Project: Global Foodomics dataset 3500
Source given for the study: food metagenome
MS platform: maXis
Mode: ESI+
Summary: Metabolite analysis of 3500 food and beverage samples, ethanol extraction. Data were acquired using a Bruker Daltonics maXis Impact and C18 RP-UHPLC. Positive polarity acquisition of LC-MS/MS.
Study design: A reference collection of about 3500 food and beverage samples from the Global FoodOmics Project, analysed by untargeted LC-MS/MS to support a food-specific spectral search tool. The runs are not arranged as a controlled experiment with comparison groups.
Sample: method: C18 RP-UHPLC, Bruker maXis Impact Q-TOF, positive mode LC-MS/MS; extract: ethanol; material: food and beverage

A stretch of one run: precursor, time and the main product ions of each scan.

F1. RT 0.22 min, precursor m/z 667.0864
* 622.0282 100
* 623.0319 16
* 246.0344 13
* 169.9849 10
* 200.0404 10
* 539.9988 7
* 288.9175 4
* 360.0188 4
* 621.8660 3
* 191.0773 3
* 237.0754 3
* 272.9474 3
* 355.1030 3

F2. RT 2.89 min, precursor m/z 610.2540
* 316.1510 100
* 169.0971 45
* 267.1161 25
* 141.1028 22
* 219.1055 21
* 317.1559 14
* 187.1075 6
* 136.0739 6
* 295.1057 6
* 148.0624 6
* 170.1014 5
* 268.1205 5
* 318.1566 5
* 220.1175 4
* 293.1106 4
* 447.1899 4
* 70.0658 3
* 298.1384 3
* 422.1598 3
* 227.1025 3

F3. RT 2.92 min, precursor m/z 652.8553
* 652.8542 100
* 213.0868 24
* 147.1120 16
* 173.1271 15
* 129.1026 15
* 130.0845 12
* 344.1832 8
* 246.1812 8
* 226.1188 6
* 359.1583 6
* 231.0980 6
* 326.1731 6
* 86.0949 6
* 388.2550 6
* 516.3572 6
* 201.1228 6
* 581.3248 6
* 316.1844 5
* 627.3088 5
* 643.8545 5
* 581.8373 5
* 613.3685 5

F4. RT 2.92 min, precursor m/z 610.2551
* 316.1503 100
* 169.0981 40
* 219.1096 34
* 141.1025 21
* 267.1174 20
* 317.1551 17
* 136.0760 11
* 295.1118 8
* 70.0665 7
* 293.1125 7
* 422.1587 6
* 148.0611 5
* 298.1412 5
* 265.1161 5
* 220.1134 4
* 170.0993 4
* 137.0793 4
* 231.0998 4
* 215.1388 3
* 447.1895 3
* 300.1380 2
* 268.1195 2

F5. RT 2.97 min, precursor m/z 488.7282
* 120.0810 100
* 255.1453 26
* 343.2093 22
* 177.1021 14
* 458.2384 13
* 121.0849 10
* 288.0841 10
* 272.1728 9
* 276.1346 9
* 129.0654 7
* 175.1190 7
* 205.0964 6
* 191.1177 5
* 256.1460 5
* 244.0936 5
* 173.0570 4
* 359.1184 4
* 344.2102 4
* 326.1839 3
* 212.1387 3
* 140.0827 3
* 459.2419 3

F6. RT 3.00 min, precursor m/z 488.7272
* 120.0813 100
* 255.1452 30
* 343.2095 24
* 177.1015 12
* 175.1205 11
* 272.1707 10
* 288.0824 9
* 458.2341 9
* 121.0831 9
* 173.0552 7
* 344.2141 6
* 276.1335 6
* 129.0667 6
* 191.1198 5
* 326.1814 5
* 158.0922 5
* 219.1148 4
* 205.0973 4
* 70.0664 3
* 359.1211 3
* 130.0865 3
* 212.1373 3

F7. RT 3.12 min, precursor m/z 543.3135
* 169.1340 100
* 316.1870 83
* 197.1289 71
* 200.1397 64
* 219.1349 13
* 317.1905 13
* 155.1177 12
* 170.1370 12
* 228.1356 11
* 198.1319 10
* 183.1136 9
* 298.1766 9
* 201.1428 7
* 141.1024 6
* 70.0668 6
* 86.0983 5
* 325.1855 4
* 477.2609 4

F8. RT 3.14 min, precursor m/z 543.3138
* 169.1342 100
* 316.1871 88
* 197.1285 80
* 200.1397 68
* 477.2625 25
* 171.0770 22
* 228.1347 18
* 219.1340 16
* 155.1184 15
* 317.1897 14
* 183.1118 11
* 141.1024 11
* 170.1369 11
* 477.7622 11
* 298.1756 10
* 198.1323 9
* 201.1424 8
* 143.0818 7
* 86.0974 7
* 499.3013 6
* 325.1889 6
* 110.0727 6

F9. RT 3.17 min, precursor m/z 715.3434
* 587.2848 100
* 587.7863 72
* 530.2654 43
* 715.3467 30
* 129.1014 25
* 713.3801 24
* 588.2834 22
* 155.0821 21
* 615.7937 19
* 257.1270 17
* 616.2957 16
* 226.1184 15
* 127.0877 15
* 344.1817 14
* 538.7628 14
* 244.1307 12
* 531.2701 12
* 416.2123 11
* 354.1785 11
* 539.2585 10
* 129.0656 10
* 200.1012 10

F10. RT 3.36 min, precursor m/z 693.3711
* 216.0981 100
* 571.2833 89
* 684.3656 76
* 441.1724 69
* 554.2572 65
* 330.1397 63
* 129.0666 53
* 346.2096 52
* 534.2881 48
* 458.1981 47
* 526.2608 40
* 326.1457 39
* 243.1091 38
* 198.0886 38
* 485.2364 37
* 424.1477 36
* 447.2578 35
* 215.1152 35
* 443.2272 34
* 313.1138 34
* 228.1344 32
* 200.1394 32

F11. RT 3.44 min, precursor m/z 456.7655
* 143.1176 100
* 86.0974 32
* 171.1120 32
* 299.1335 18
* 175.1181 17
* 136.0746 17
* 326.1452 15
* 120.0803 12
* 144.1219 12
* 271.1397 12
* 171.0795 11
* 129.1020 11
* 439.1898 10
* 360.2014 8
* 158.0932 7
* 247.1148 7
* 268.1396 7
* 229.1532 7
* 237.1254 6
* 286.1497 6
* 343.1695 6
* 212.1034 6

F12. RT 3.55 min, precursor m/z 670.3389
* 563.2914 100
* 187.1074 83
* 563.7940 65
* 479.2466 60
* 169.0974 53
* 141.1019 48
* 479.7484 33
* 470.1876 24
* 622.0266 22
* 564.2934 20
* 583.2709 16
* 341.1447 14
* 215.1025 13
* 480.2523 12
* 188.1096 12
* 276.1560 11
* 514.7644 10
* 213.0860 10
* 312.1556 10
* 147.1138 8
* 142.0856 8
* 373.1357 8

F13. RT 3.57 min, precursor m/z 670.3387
* 622.0269 100
* 563.2916 96
* 187.1075 83
* 479.2464 74
* 141.1034 67
* 169.0972 64
* 563.7911 62
* 171.0757 55
* 479.7476 43
* 470.1855 37
* 565.2838 32
* 564.7856 31
* 341.1465 27
* 215.1062 26
* 564.2961 26
* 623.0343 25
* 284.1616 25
* 301.1881 24
* 583.2737 23
* 147.1137 22
* 177.1016 21
* 276.1553 19

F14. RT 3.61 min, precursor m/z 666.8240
* 622.0271 100
* 171.0767 28
* 458.2266 17
* 301.1831 13
* 120.0809 13
* 155.0821 13
* 562.7790 13
* 623.0295 12
* 256.1692 12
* 284.1625 12
* 564.7838 10
* 421.2033 8
* 488.2482 8
* 129.1026 8
* 171.1133 7
* 541.2241 7
* 177.1044 7
* 172.0797 7
* 70.0667 7
* 247.1116 6
* 565.2775 6
* 369.1763 5

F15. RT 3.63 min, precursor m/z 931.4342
* 931.4332 100
* 743.3181 94
* 316.1140 77
* 856.4014 58
* 428.2141 48
* 672.2817 40
* 557.2552 36
* 744.3199 33
* 315.1297 33
* 429.2006 27
* 857.4017 27
* 486.2193 27
* 187.0707 22
* 503.2437 19
* 357.1761 18
* 725.3086 18
* 616.3286 16
* 673.2855 15
* 444.1726 14
* 630.2358 14
* 654.2712 13
* 401.2015 13

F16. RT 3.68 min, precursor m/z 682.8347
* 207.1123 100
* 472.2390 64
* 586.3546 38
* 227.1013 36
* 235.1078 31
* 340.1854 23
* 350.1349 23
* 120.0805 19
* 230.0761 18
* 473.2414 13
* 587.3568 12
* 246.1436 12
* 419.1565 11
* 256.1282 11
* 199.1063 11
* 208.1160 11
* 464.1771 11
* 327.1653 11
* 455.2198 10
* 418.2618 10
* 563.2449 10
* 518.2280 9

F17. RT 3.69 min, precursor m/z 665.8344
* 622.0305 100
* 563.7900 93
* 171.0770 93
* 284.1600 52
* 564.2892 47
* 177.1032 38
* 422.2133 30
* 256.1650 29
* 541.2246 21
* 143.0811 21
* 120.0807 20
* 460.2526 18
* 188.1046 18
* 422.7135 16
* 204.1344 15
* 623.0329 14
* 489.2553 14
* 488.2500 13
* 375.1659 13
* 303.2006 12
* 640.2924 11
* 86.0972 10

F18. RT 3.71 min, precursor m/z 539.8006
* 217.1362 100
* 473.2710 59
* 172.1158 38
* 245.1312 37
* 226.1184 30
* 474.2751 17
* 218.1398 14
* 136.0760 14
* 104.0530 14
* 248.1606 14
* 327.1652 12
* 185.1649 10
* 171.1483 10
* 359.1931 10
* 198.1236 9
* 344.1975 8
* 199.1420 8
* 213.1596 8
* 86.0973 8
* 376.2186 7
* 455.2612 7
* 246.1349 6

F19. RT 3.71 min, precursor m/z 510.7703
* 120.0812 100
* 191.1180 38
* 159.1129 24
* 219.1117 23
* 136.0751 11
* 505.2262 11
* 262.1396 10
* 329.1508 10
* 290.1498 10
* 373.1712 10
* 129.1024 10
* 157.1337 8
* 244.0905 8
* 192.1198 8
* 390.1961 8
* 86.0978 7
* 372.1912 7
* 185.1273 6
* 199.1802 6
* 121.0839 6
* 147.1142 6
* 187.1050 5

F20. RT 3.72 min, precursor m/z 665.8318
* 622.0259 100
* 171.0764 49
* 563.7906 22
* 564.2873 20
* 284.1611 19
* 623.0310 17
* 86.0975 16
* 422.2118 16
* 120.0812 15
* 541.2197 13
* 177.1022 13
* 460.2497 11
* 129.1019 10
* 143.0834 10
* 256.1649 10
* 242.1462 9
* 215.1382 9
* 488.2487 8
* 188.1021 8
* 136.0752 8
* 375.1646 7
* 564.7941 7

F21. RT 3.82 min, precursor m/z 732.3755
* 316.1141 100
* 530.2432 30
* 173.0927 28
* 201.0883 26
* 401.2014 26
* 429.2001 21
* 512.2363 20
* 312.1557 18
* 201.1223 17
* 317.1181 17
* 583.2689 16
* 732.3817 15
* 229.1189 14
* 601.2831 13
* 383.1913 13
* 157.1333 13
* 155.0820 11
* 304.1848 11
* 330.1676 10
* 86.0988 10
* 470.1849 10
* 531.2523 9

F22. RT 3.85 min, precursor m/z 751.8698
* 187.1078 100
* 645.3229 87
* 644.8242 75
* 141.1021 48
* 169.0969 48
* 645.8268 37
* 129.1025 31
* 215.1013 23
* 310.1748 23
* 583.2722 21
* 560.7792 21
* 470.1846 19
* 312.1566 19
* 561.2843 19
* 258.1477 15
* 240.1325 15
* 555.2729 14
* 188.1114 14
* 646.3262 13
* 596.2997 12
* 341.1494 12
* 136.0754 12

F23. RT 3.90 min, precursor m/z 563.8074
* 229.1549 100
* 230.1574 14
* 171.1128 12
* 143.1180 9
* 186.0865 8
* 70.0668 7
* 212.1012 6
* 315.1295 6
* 311.1710 6
* 329.1788 5
* 272.1612 5
* 86.0973 5
* 258.1227 5
* 230.1154 4
* 414.2679 4
* 343.1976 4
* 329.1544 4
* 300.1919 4
* 386.1629 4
* 315.2033 3
* 159.0794 3
* 442.2640 3

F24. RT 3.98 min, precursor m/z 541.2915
* 217.1369 100
* 476.2531 58
* 172.1156 36
* 245.1317 36
* 248.1604 34
* 104.0532 16
* 477.2565 16
* 229.1003 15
* 136.0757 15
* 330.1476 13
* 201.1062 13
* 218.1396 13
* 213.1598 12
* 379.2018 11
* 171.1494 10
* 185.1649 9
* 199.1446 9
* 344.2004 8
* 261.1239 8
* 147.1131 7
* 230.1494 7
* 153.1020 6

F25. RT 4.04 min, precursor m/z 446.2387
* 159.0922 100
* 259.1070 47
* 143.1182 21
* 144.0786 17
* 132.0809 15
* 170.0593 13
* 160.0943 12
* 260.1125 8
* 217.0989 7
* 276.1345 7
* 120.0799 6
* 169.1361 5
* 86.0974 5
* 130.0669 5
* 157.1337 4
* 197.1275 4
* 217.1325 3
* 213.1617 3
* 300.1807 3
* 136.0780 3
* 173.0930 3
* 129.1011 3

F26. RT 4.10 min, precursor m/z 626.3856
* 623.0283 100
* 226.1181 62
* 470.2973 42
* 624.0322 29
* 339.2024 17
* 471.3003 11
* 198.1247 11
* 541.0075 10
* 227.1214 9
* 340.2031 6
* 495.2910 6
* 453.2755 5
* 115.0862 4
* 622.0265 4
* 559.0184 4
* 542.0112 3
* 129.1023 3
* 355.2316 3
* 311.2076 3
* 540.0059 3
* 86.0971 3
* 242.1499 3

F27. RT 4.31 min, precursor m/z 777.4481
* 777.4483 100
* 401.1819 27
* 332.1599 20
* 500.2489 18
* 419.1918 15
* 261.1230 15
* 260.1964 9
* 402.1862 7
* 288.1346 7
* 501.2537 6
* 120.0815 6
* 446.2958 5
* 518.2610 4
* 359.2651 4
* 333.1634 3
* 420.1968 3
* 147.1122 3
* 262.1269 3
* 517.3338 3
* 306.1449 3
* 129.1031 2
* 664.4020 2

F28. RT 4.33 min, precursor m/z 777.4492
* 777.4486 100
* 401.1819 38
* 332.1608 29
* 261.1234 28
* 500.2510 21
* 419.1922 20
* 120.0809 12
* 260.1964 12
* 288.1328 11
* 402.1845 10
* 446.2985 8
* 359.2665 7
* 501.2535 7
* 333.1622 6
* 147.1127 5
* 129.1026 4
* 518.2587 4
* 420.1956 4
* 262.1275 4
* 306.1445 4
* 517.3338 3
* 289.1382 3

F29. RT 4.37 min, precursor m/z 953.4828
* 348.1598 100
* 344.2004 77
* 443.2693 70
* 606.3307 59
* 511.2216 49
* 245.1327 45
* 953.4825 29
* 507.2634 29
* 229.1015 17
* 607.3348 16
* 349.1617 16
* 578.3369 16
* 512.2263 15
* 444.2719 14
* 333.0621 14
* 345.2033 13
* 217.1370 12
* 415.2754 12
* 408.1961 12
* 201.1063 11
* 508.2671 9
* 362.2106 8

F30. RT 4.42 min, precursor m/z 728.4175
* 288.1185 100
* 387.1873 90
* 229.1550 35
* 270.1092 30
* 388.1905 20
* 289.1220 15
* 500.2708 15
* 342.2379 9
* 199.0720 7
* 359.1933 7
* 260.1245 6
* 217.0824 6
* 230.1578 5
* 242.1128 5
* 271.1098 4
* 501.2745 4
* 252.0975 3
* 174.0596 3
* 435.1663 2
* 294.1818 2
* 389.1908 2
* 407.1720 2

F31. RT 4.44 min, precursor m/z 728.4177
* 288.1161 100
* 387.1881 76
* 270.1079 39
* 229.1558 33
* 174.0585 14
* 500.2699 14
* 289.1208 12
* 388.1909 11
* 242.1142 10
* 260.1259 10
* 407.1746 10
* 342.2365 9
* 147.1148 8
* 146.0630 8
* 294.1816 8
* 199.0701 7
* 234.1267 7
* 435.1665 7
* 230.1587 7
* 441.2496 6
* 217.0825 6
* 359.1881 6

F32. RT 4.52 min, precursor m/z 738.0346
* 627.3673 100
* 496.2747 68
* 211.1446 67
* 383.1916 57
* 183.1489 45
* 609.3635 42
* 286.1374 31
* 268.1653 29
* 324.2310 28
* 86.0974 26
* 497.2743 26
* 581.3652 21
* 159.0898 18
* 201.1215 17
* 468.2871 17
* 610.3610 17
* 628.3776 13
* 381.2526 12
* 306.1552 11
* 296.2376 10
* 185.1292 9
* 260.1931 9

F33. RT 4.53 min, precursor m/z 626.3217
* 623.0313 100
* 624.0330 27
* 541.0068 11
* 244.1643 8
* 622.0306 6
* 478.9883 5
* 173.1297 4
* 559.0217 4
* 540.0051 4
* 542.0095 3
* 476.9996 3
* 129.1029 3
* 477.9943 3
* 254.1494 2
* 120.0805 2
* 263.1005 2
* 243.1322 2

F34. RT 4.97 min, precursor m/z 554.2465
* 554.2429 100
* 536.2356 12
* 152.0544 8
* 502.2686 6
* 484.2487 5
* 500.2156 5

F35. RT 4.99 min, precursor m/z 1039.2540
* 244.1653 100
* 546.8405 81
* 692.3582 67
* 547.3445 65
* 683.3533 61
* 1012.0462 59
* 692.8558 58
* 955.0013 58
* 683.8527 55
* 603.3856 54
* 740.3985 53
* 784.4198 51
* 739.8934 51
* 357.2510 48
* 1011.5436 46
* 955.4976 45
* 230.0764 44
* 488.1583 39
* 359.1214 38
* 603.8850 37
* 601.2501 36
* 848.4522 36

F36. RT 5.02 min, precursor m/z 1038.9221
* 244.1659 100
* 546.8443 80
* 683.3525 54
* 692.3574 54
* 547.3423 45
* 692.8608 43
* 739.8948 40
* 683.8561 39
* 1012.0471 36
* 603.3827 35
* 740.4002 34
* 955.5039 33
* 488.1628 32
* 230.0769 31
* 357.2507 29
* 784.4201 29
* 955.0034 29
* 623.3522 28
* 603.8864 28
* 784.9208 26
* 736.4273 26
* 297.1554 25

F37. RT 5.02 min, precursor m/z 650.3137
* 174.0584 100
* 289.0865 98
* 201.1241 74
* 146.0640 65
* 110.0724 61
* 449.2175 51
* 402.1693 48
* 374.1768 40
* 473.2074 37
* 86.0974 34
* 256.1436 33
* 450.2407 33
* 284.1400 33
* 379.2093 32
* 568.2656 32
* 235.1206 27
* 352.1641 24
* 229.1166 23
* 300.1529 23
* 422.2495 22
* 185.1283 20
* 403.1795 18

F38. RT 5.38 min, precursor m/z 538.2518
* 538.2516 100
* 520.2416 11
* 502.2382 5
* 184.0697 4
* 521.2321 4

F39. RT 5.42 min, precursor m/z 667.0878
* 622.0284 100
* 572.2664 19
* 623.0322 17
* 571.2628 13
* 573.2639 7
* 589.2708 6
* 132.1031 5
* 590.2847 4
* 540.0134 3
* 575.2635 3
* 188.9875 3

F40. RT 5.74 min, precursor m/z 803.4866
* 803.4860 100
* 321.1759 14
* 234.1454 7
* 785.4801 6
* 354.2738 6
* 147.1114 6
* 216.1009 5
* 322.1794 4
* 303.1656 4
* 552.3406 4
* 372.2886 4
* 449.2333 4
* 268.2333 4
* 337.2528 4
* 536.2791 4
* 198.0872 4
* 285.1269 4
* 432.2273 4
* 216.1320 3
* 644.0093 3
* 570.3464 3

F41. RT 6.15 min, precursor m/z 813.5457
* 813.5446 100
* 234.1463 13
* 467.3212 12
* 339.2642 10
* 200.1038 10
* 184.0735 9
* 356.2896 8
* 347.2298 7
* 268.2312 6
* 340.2699 6
* 357.2939 5
* 101.0722 4
* 475.2849 4
* 348.2373 4
* 147.1162 4
* 580.4144 3
* 458.2623 3
* 129.1009 3
* 457.2734 3
* 546.3207 3
* 468.3281 3
* 329.2202 2

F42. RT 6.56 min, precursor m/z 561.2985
* 505.2336 100
* 104.1076 39
* 146.9827 24
* 506.2359 20
* 341.1834 11
* 184.0723 9
* 477.1840 6
* 86.0985 5
* 495.1805 5
* 524.3195 5
* 181.0295 5
* 561.2975 4
* 381.2442 4
* 105.1123 3
* 131.0877 3
* 240.1017 3
* 525.3204 3
* 359.2585 3
* 478.1791 3

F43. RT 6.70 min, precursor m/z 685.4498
* 385.2755 100
* 604.3039 72
* 188.0921 47
* 586.2917 28
* 140.0720 26
* 622.0300 22
* 386.2772 21
* 605.3083 18
* 206.1030 17
* 122.0586 16
* 170.0807 14
* 220.0366 14
* 200.1032 13
* 339.2702 11
* 152.0716 10
* 467.3236 9
* 652.3185 9
* 294.0756 9
* 276.0638 8
* 634.3152 8
* 356.2988 6
* 268.2279 6

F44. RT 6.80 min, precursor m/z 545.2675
* 503.1884 100
* 505.2337 61
* 521.1990 57
* 504.1905 32
* 367.1970 30
* 184.0739 24
* 522.2026 15
* 385.2755 15
* 506.2381 12
* 487.2240 10
* 152.0572 10
* 368.1982 8
* 425.2662 7
* 195.0036 7
* 228.9801 5
* 104.1075 5
* 120.9670 4
* 407.2549 4
* 447.1598 3
* 523.2025 3
* 386.2786 3
* 385.2102 3

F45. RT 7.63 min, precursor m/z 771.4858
* 771.4875 100
* 184.0730 20
* 195.0058 5

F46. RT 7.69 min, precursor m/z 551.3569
* 551.3575 100
* 184.0747 51
* 367.3215 6
* 185.0764 5
* 341.1863 2

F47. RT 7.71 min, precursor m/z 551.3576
* 184.0746 100
* 551.3596 53
* 125.0033 5

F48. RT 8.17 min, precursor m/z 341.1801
* 341.1792 100
* 241.0761 7
* 211.0671 5
* 223.0654 4
* 202.0515 4
* 201.0493 4
* 183.0348 3
* 189.0436 3
* 105.0018 3
* 148.0087 3
* 184.0402 3
* 171.0340 3
* 151.0456 3
* 193.0548 3
* 249.0837 3
* 229.0775 2
* 123.0131 2

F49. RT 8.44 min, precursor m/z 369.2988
* 367.1961 100
* 369.2996 99
* 97.9693 6
* 227.0617 5
* 141.0269 5
* 161.1340 5
* 209.0515 4

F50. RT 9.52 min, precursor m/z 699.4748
* 699.4794 100
* 184.0750 86
* 574.5424 3
* 175.1357 3
* 236.2306 3

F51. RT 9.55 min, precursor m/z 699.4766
* 699.4780 100
* 184.0742 52
* 184.0325 3

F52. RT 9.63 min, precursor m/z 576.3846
* 576.3865 100

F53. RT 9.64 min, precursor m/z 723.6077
* 184.0746 100
* 723.6062 36
* 361.2739 15
* 184.0268 7
* 266.2838 5
* 640.4115 4

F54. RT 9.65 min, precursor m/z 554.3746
* 554.3730 100
* 551.6347 8

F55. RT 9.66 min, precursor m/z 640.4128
* 640.4087 100
* 617.4055 11
* 87.0454 5

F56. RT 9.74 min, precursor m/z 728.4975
* 728.4981 100
* 184.0739 31
* 339.2924 12
* 340.2948 3
* 341.2979 2
* 117.0943 2
* 392.2951 2

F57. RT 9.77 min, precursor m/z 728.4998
* 728.4995 100
* 184.0745 43
* 339.2900 11
* 337.1084 8
* 392.2919 4
* 340.2957 3
* 362.2785 3
* 125.0022 3
* 361.2717 3
* 337.2704 3

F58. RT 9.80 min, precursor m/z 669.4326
* 669.4297 100
* 667.4023 13
* 646.4338 7
* 646.9259 6
* 184.0730 5
* 647.4269 3

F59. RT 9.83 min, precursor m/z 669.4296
* 669.4310 100
* 667.4040 18
* 647.4175 5
* 646.4293 4
* 646.9387 4
* 184.0754 4

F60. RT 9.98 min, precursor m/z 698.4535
* 698.4520 100
* 678.6420 11
* 296.2979 11
* 314.3067 8
* 675.4498 7
* 184.0759 7
* 337.2771 5
* 675.9551 5
* 679.6509 4
* 660.6339 3
* 339.2870 3
* 676.4506 2
* 97.0999 2
* 279.2634 2
* 661.6355 2
* 278.2951 2
